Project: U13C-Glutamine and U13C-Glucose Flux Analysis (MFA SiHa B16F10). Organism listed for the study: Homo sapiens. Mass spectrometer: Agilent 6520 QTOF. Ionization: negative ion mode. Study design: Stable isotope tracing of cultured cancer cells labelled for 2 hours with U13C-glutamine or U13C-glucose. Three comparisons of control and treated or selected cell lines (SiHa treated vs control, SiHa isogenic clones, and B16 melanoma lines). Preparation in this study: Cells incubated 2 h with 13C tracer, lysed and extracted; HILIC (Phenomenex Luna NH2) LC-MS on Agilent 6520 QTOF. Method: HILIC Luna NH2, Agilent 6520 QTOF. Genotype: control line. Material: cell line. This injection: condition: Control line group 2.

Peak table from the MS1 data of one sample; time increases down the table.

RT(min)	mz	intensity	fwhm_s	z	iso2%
24.57	673.762	1.2e3	16	-	-
24.59	312.986	3.1e3	208	-	-
24.59	597.818	1.9e3	52	-	-
24.59	330.997	1.7e3	140	-	-
24.59	390.816	1.4e3	37	-	-
24.59	999.921	1.3e3	153	-	-
24.59	576.819	1.2e3	84	-	-
24.60	168.966	1.6e3	8	-	-
24.64	598.815	1.4e3	26	-	-
24.65	374.849	3.7e3	12	1	-
24.65	596.806	3.6e3	146	-	-
24.65	726.785	1.7e3	182	-	-
24.65	530.797	1.2e3	30	-	-
24.67	208.072	1.5e3	48	-	-
24.70	516.810	2.2e3	42	-	-
24.70	408.832	2.0e3	37	-	-
24.70	296.883	1.8e3	8	-	-
24.70	373.865	1.6e3	32	-	-
24.70	320.888	1.5e3	15	-	-
24.70	450.784	1.2e3	7	-	-
24.75	350.911	1.1e3	16	-	-
24.77	657.792	3.4e3	285	-	-
24.77	208.935	1.2e3	44	-	-
24.79	177.043	1.4e3	17	-	-
24.79	982.999	1.2e3	38	-	-
24.79	453.819	1.1e3	48	-	-
24.80	880.023	1.4e3	59	-	-
24.80	276.928	1.3e3	16	-	-
24.85	285.097	1.5e3	26	-	-
24.85	264.007	1.3e3	39	-	-
24.85	315.873	1.2e3	12	-	-
24.87	452.819	3.2e3	288	-	-
24.87	454.821	1.2e3	15	-	-
24.89	317.893	1.9e3	8	-	-
24.89	330.895	1.2e3	20	-	-
24.89	450.789	1.2e3	6	-	-
24.90	330.900	1.2e3	7	-	-
24.92	597.819	1.7e3	14	-	-
24.97	598.821	1.3e3	9	-	-
25.00	134.974	1.3e3	11	-	-
25.02	176.932	2.3e3	10	-	-
25.02	551.807	2.3e3	38	-	-
25.03	340.896	2.0e3	71	-	-
25.05	275.108	1.6e3	40	-	-
25.05	272.882	1.5e3	31	-	-
25.05	673.767	1.4e3	24	-	-
25.05	701.796	1.2e3	87	-	-
25.07	330.899	1.2e3	4	-	-
25.08	355.856	1.5e3	89	-	-
25.08	1001.919	1.4e3	76	-	-
25.10	478.837	2.3e3	179	-	-
25.10	597.809	1.7e3	10	-	-
25.10	132.937	1.5e3	63	-	-
25.12	276.926	1.3e3	9	-	-
25.12	556.800	1.1e3	42	-	-
25.15	348.859	1.6e3	77	-	-
25.15	193.054	1.3e3	34	-	-
25.17	454.815	1.4e3	61	-	-
25.17	177.041	1.2e3	16	-	-
25.17	195.035	1.2e3	26	-	-
25.20	374.848	3.4e3	9	-	-
25.20	275.881	2.9e3	10	-	-
25.20	254.954	1.6e3	16	-	-
25.22	598.816	1.2e3	63	-	-
25.23	408.827	2.0e3	30	-	-
25.25	716.759	2.0e3	280	-	-
25.25	270.933	1.3e3	27	-	-
25.25	882.744	1.2e3	58	-	-
25.25	453.816	1.2e3	45	-	-
25.27	306.079	2.3e3	9	-	-
25.27	733.762	1.2e3	8	-	-
25.28	516.807	2.4e3	66	-	-
25.30	658.791	2.6e3	298	-	-
25.30	983.002	1.2e3	90	-	-
25.35	597.808	1.6e3	32	-	-
25.35	296.880	1.5e3	5	-	-
25.35	275.105	1.2e3	29	-	-
25.35	286.913	1.1e3	79	-	-
25.37	559.809	1.5e3	80	-	-
25.37	621.816	1.1e3	9	-	-
25.38	176.933	2.5e3	21	-	-
25.38	512.792	2.1e3	260	-	-
25.40	196.993	1.3e3	54	-	-
25.43	374.850	3.5e3	70	-	-
25.45	673.772	1.3e3	8	-	-
25.47	554.817	3.1e3	254	-	-
25.47	295.890	2.6e3	199	-	-
25.47	192.904	2.0e3	109	-	-
25.47	285.095	1.6e3	14	-	-
25.47	698.758	1.4e3	17	-	-
25.48	272.885	1.8e3	17	-	-
25.48	330.897	1.4e3	46	-	-
25.48	530.794	1.3e3	30	-	-
25.48	286.911	1.2e3	11	-	-
25.48	611.782	1.2e3	8	-	-
25.50	174.058	2.0e3	55	-	-
25.50	320.887	1.4e3	63	-	-
25.50	582.806	1.2e3	15	-	-
25.52	254.955	1.8e3	21	-	-
25.52	373.866	1.7e3	66	-	-
25.52	175.958	1.6e3	139	-	-
25.52	296.881	1.4e3	7	-	-
25.52	673.760	1.3e3	5	-	-
25.52	632.796	1.2e3	16	-	-
25.52	216.916	1.2e3	43	-	-
25.55	276.925	1.4e3	24	-	-
25.55	313.900	1.4e3	78	-	-
25.57	478.836	2.2e3	12	-	-
25.60	356.852	1.1e3	38	-	-
25.62	648.808	1.3e3	182	-	-
25.62	270.936	1.3e3	11	-	-
25.63	256.881	1.2e3	14	-	-
25.67	551.805	2.6e3	37	-	-
25.67	177.037	1.5e3	34	-	-
25.67	673.768	1.2e3	8	-	-
25.68	453.821	1.2e3	17	-	-
25.68	390.816	1.2e3	22	-	-
25.70	513.789	1.3e3	48	-	-
25.70	434.831	1.3e3	17	-	-
25.75	597.810	1.7e3	33	-	-
25.77	260.920	2.2e3	33	-	-
25.77	453.817	1.2e3	36	-	-
25.78	168.964	1.9e3	125	-	-
25.80	684.785	1.2e3	93	-	-
25.82	674.782	1.5e3	61	-	-
25.82	418.854	1.2e3	8	-	-
25.85	538.805	1.6e3	234	-	-
25.88	315.876	1.3e3	50	-	-
25.90	285.048	2.4e3	107	-	-
25.90	400.862	2.1e3	338	-	-
25.90	270.933	1.2e3	11	-	-
25.92	193.055	1.7e3	41	-	-
25.92	804.764	1.4e3	136	-	-
25.92	556.806	1.2e3	9	-	-
25.93	736.767	1.7e3	260	-	-
25.93	195.037	1.2e3	10	-	-
25.95	408.825	1.8e3	31	-	-
25.97	176.933	3.0e3	45	-	-
25.97	516.803	2.5e3	5	-	-
25.98	733.767	1.6e3	160	-	-
26.00	555.814	1.4e3	86	-	-
26.00	390.816	1.2e3	17	-	-
26.02	673.760	1.4e3	20	-	-
26.02	521.844	1.2e3	50	-	-
26.03	576.818	1.2e3	35	-	-
26.03	942.716	1.2e3	212	-	-
26.07	320.887	1.3e3	56	-	-
26.08	698.756	1.4e3	68	-	-
26.10	654.749	1.9e3	135	-	-
26.10	285.094	1.4e3	43	-	-
26.13	374.852	3.4e3	51	-	-
26.15	260.921	2.4e3	23	-	-
26.15	614.784	2.2e3	163	-	-
26.15	313.897	1.2e3	8	-	-
26.17	478.837	2.3e3	77	-	-
26.17	317.893	1.8e3	45	-	-
26.17	193.056	1.4e3	12	-	-
26.18	708.775	1.9e3	184	-	-
26.18	690.762	1.9e3	196	-	-
26.20	235.923	1.3e3	130	-	-
26.20	208.070	1.2e3	6	-	-
26.20	286.911	1.2e3	33	-	-
26.25	340.898	1.4e3	7	-	-
26.27	254.956	1.8e3	45	-	-
26.27	276.930	1.5e3	18	-	-
26.27	598.821	1.2e3	11	-	-
26.28	459.831	1.7e3	137	-	-
26.30	734.769	3.2e3	267	1	-
26.30	319.889	1.6e3	47	-	-
26.30	177.038	1.5e3	12	-	-
26.30	313.899	1.4e3	23	-	-
26.32	348.859	1.5e3	50	-	-
26.32	632.790	1.4e3	73	-	-
26.32	286.915	1.2e3	9	-	-
26.32	270.934	1.2e3	20	-	-
26.33	514.947	1.4e3	92	-	-
26.33	330.898	1.2e3	15	-	-
26.35	537.807	2.8e3	302	-	-
26.35	285.099	1.5e3	11	-	-
26.35	276.925	1.5e3	15	-	-
26.35	794.737	1.3e3	45	-	-
26.37	595.789	3.6e3	206	-	-
26.37	312.986	3.4e3	101	-	-
26.37	210.917	2.7e3	14	-	-
26.37	358.880	1.8e3	64	-	-
26.37	598.813	1.2e3	6	1	-
26.37	418.858	1.2e3	31	-	-
26.38	176.046	2.9e3	304	-	-
26.38	593.778	2.1e3	206	-	-
26.38	502.838	2.0e3	58	-	-
26.38	733.767	1.6e3	31	-	-
26.38	196.993	1.3e3	35	-	-
26.38	176.980	1.3e3	12	-	-
26.40	673.762	1.4e3	51	-	-
26.40	813.747	1.2e3	60	-	-
26.40	555.809	1.2e3	9	-	-
26.42	296.883	1.9e3	69	-	-
26.42	631.792	1.5e3	135	-	-
26.42	882.743	1.2e3	66	-	-
26.43	408.831	1.4e3	10	-	-
